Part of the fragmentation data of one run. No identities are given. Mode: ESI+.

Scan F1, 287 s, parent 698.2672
strong (>30%): 137.0596 179.0701
medium (5-30%): 127.0394 203.0705 323.1134 336.9636
weak (<5%): 109.0293 287.0927 336.9984 385.9035

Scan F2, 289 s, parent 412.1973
strong (>30%): 163.0748 257.0804 271.0962 273.1120 289.1063 299.0919 317.1018 335.1115 349.1274
medium (5-30%): 131.0494 137.0595 169.0494 233.1165 289.0742

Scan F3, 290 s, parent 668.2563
strong (>30%): 137.0596 179.0701
medium (5-30%): 107.0495 122.8964 127.0388 145.0496 149.0597 153.0457 178.1282 323.1139 336.9551 336.9894 359.1051

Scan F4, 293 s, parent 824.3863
strong (>30%): 114.1279 158.1174
medium (5-30%): 150.0550 192.1026 559.2286 601.2830 788.7074
weak (<5%): 84.8706 118.9613 451.2362

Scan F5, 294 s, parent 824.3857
strong (>30%): 114.1279 158.1175
medium (5-30%): 150.0549 192.1023 601.2772
weak (<5%): 72.0813 454.2333 559.2313 824.3770

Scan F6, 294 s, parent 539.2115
strong (>30%): 539.2075
medium (5-30%): 68.8986 200.0346 337.0033 349.1109 393.1529 448.4570 530.1841

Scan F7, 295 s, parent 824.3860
strong (>30%): 114.1279 158.1174
medium (5-30%): 150.0555 192.1025 336.9262 336.9620 337.0259 359.2759 392.6771 559.2311 601.2809
weak (<5%): 79.1108

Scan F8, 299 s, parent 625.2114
strong (>30%): 463.1575 625.2031
medium (5-30%): 101.8654 336.9768 337.0132 401.1547 622.4554

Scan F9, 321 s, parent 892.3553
strong (>30%): 148.1119
medium (5-30%): 192.1018 226.0849 336.9995 345.1591 371.1381 669.2504
weak (<5%): 416.9764 663.0234 745.6951 793.0995

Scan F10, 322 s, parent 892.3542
strong (>30%): 148.1119 192.1021
medium (5-30%): 345.1590 371.1373 669.2414
weak (<5%): 406.2496 486.5511 527.7869

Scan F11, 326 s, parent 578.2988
strong (>30%): 148.1119 192.1018

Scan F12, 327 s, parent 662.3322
strong (>30%): 114.1279 158.1174
medium (5-30%): 150.0545 192.1020 601.2704 662.3311
weak (<5%): 130.1230 559.2301

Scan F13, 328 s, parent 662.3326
strong (>30%): 114.1279 158.1175
medium (5-30%): 150.0550 192.1017 601.2809 662.3241
weak (<5%): 559.2298

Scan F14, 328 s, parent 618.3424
strong (>30%): 100.1124 455.2648
medium (5-30%): 289.7017 491.2406 535.3536 582.3663 618.3431

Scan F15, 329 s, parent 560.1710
strong (>30%): 335.0693 398.1051
medium (5-30%): 248.0373 264.0326 307.0754 317.0583 414.1019 416.1171 467.1280 485.1386 542.1647
weak (<5%): 169.0321 392.0925 457.1471

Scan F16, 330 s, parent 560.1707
strong (>30%): 335.0696 398.1056
medium (5-30%): 248.0375 264.0311 307.0747 317.0589 340.1691 392.0906 414.0989 416.1118 457.1416 467.1265 485.1381
weak (<5%): 284.8376

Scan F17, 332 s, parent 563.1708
strong (>30%): 136.0393 211.0710
medium (5-30%): 76.0399 108.0444 165.0661 169.0313 193.0611 442.1324
weak (<5%): 137.0602 195.0468 243.1275 283.2435 306.6778 351.9454

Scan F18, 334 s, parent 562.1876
strong (>30%): 184.0426 211.0707
medium (5-30%): 136.0392 169.0314 301.1304 303.1456 317.0826 334.1098 337.0634 400.1194 437.1712
weak (<5%): 82.8668 232.0976

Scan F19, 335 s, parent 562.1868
strong (>30%): 184.0426
medium (5-30%): 136.0399 151.1578 211.0708 301.1320 303.1469 334.1107 397.1763 420.7911
weak (<5%): 76.0403 93.1287 148.0535 186.7989 431.0179

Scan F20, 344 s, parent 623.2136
strong (>30%): 137.0596 165.0908
medium (5-30%): 105.0704 131.0490 133.0648 163.0753 167.0340 273.0402 291.0498 367.1159 437.1237 441.1159 455.1332
weak (<5%): 423.1096

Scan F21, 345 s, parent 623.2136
strong (>30%): 137.0596 165.0908
medium (5-30%): 105.0703 131.0489 133.0648 163.0750 181.0494 291.0493 337.1046 367.1173 437.1235 441.1165 455.1299
weak (<5%): 423.1082

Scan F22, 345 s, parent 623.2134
strong (>30%): 137.0597 165.0909
medium (5-30%): 105.0701 131.0493 133.0649 163.0751 273.0394 291.0500 337.0660 337.1018 367.1176 437.1230 441.1176 455.1335

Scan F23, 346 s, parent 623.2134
strong (>30%): 137.0596 165.0915
medium (5-30%): 102.1313 131.0493 133.0646 148.9028 163.0757 181.0487 203.0700 221.7939 291.0486 367.1196 441.1194 455.1295

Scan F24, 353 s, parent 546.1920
strong (>30%): 136.0392 257.1169 302.1382 303.1465
medium (5-30%): 131.0497 137.0593 163.0758 211.0719 243.0426 270.1143 337.1070 360.1265 471.1559 546.1928

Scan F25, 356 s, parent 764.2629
strong (>30%): 148.1121
medium (5-30%): 192.1013 337.0941 337.1295 345.1607 371.1408 745.8708
weak (<5%): 226.0870 257.3008

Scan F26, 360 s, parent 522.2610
strong (>30%): 86.0969 131.0492 242.1173
medium (5-30%): 214.1230 327.2078 391.1653 392.1486 409.1778 477.2395
weak (<5%): 103.0546 198.1279 216.1388 242.1404 329.1878

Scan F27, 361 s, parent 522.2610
strong (>30%): 86.0969 131.0493 242.1174
medium (5-30%): 68.9544 101.0933 214.1223 327.2064 337.0922 337.1303 374.2092 391.1644 409.1817 477.2414 480.4171

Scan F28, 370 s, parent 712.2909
strong (>30%): 148.1120
medium (5-30%): 192.1016 226.0858 337.1617
weak (<5%): 131.0491 135.0674 260.1564 282.7645 337.1259 377.4368 446.0556 615.2517

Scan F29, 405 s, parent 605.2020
strong (>30%): 137.0596 351.1217 419.1122
medium (5-30%): 82.8663 133.0645 163.0754 208.2272 317.9565 337.1738 338.9004 355.8223 405.0966 509.1635 537.1523

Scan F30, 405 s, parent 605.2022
strong (>30%): 137.0597 351.1224 419.1114
medium (5-30%): 163.0754 165.0915 337.1802 377.1026 387.0843 401.1009 405.0979 491.1470 509.1589 519.1398 537.1562

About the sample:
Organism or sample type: Encephalartos altensteinii
Acquired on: Orbitrap Fusion
Setting: botanical garden, adult live plants
Material: stem
Dataset: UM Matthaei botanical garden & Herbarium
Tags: Plant peptides
Accession: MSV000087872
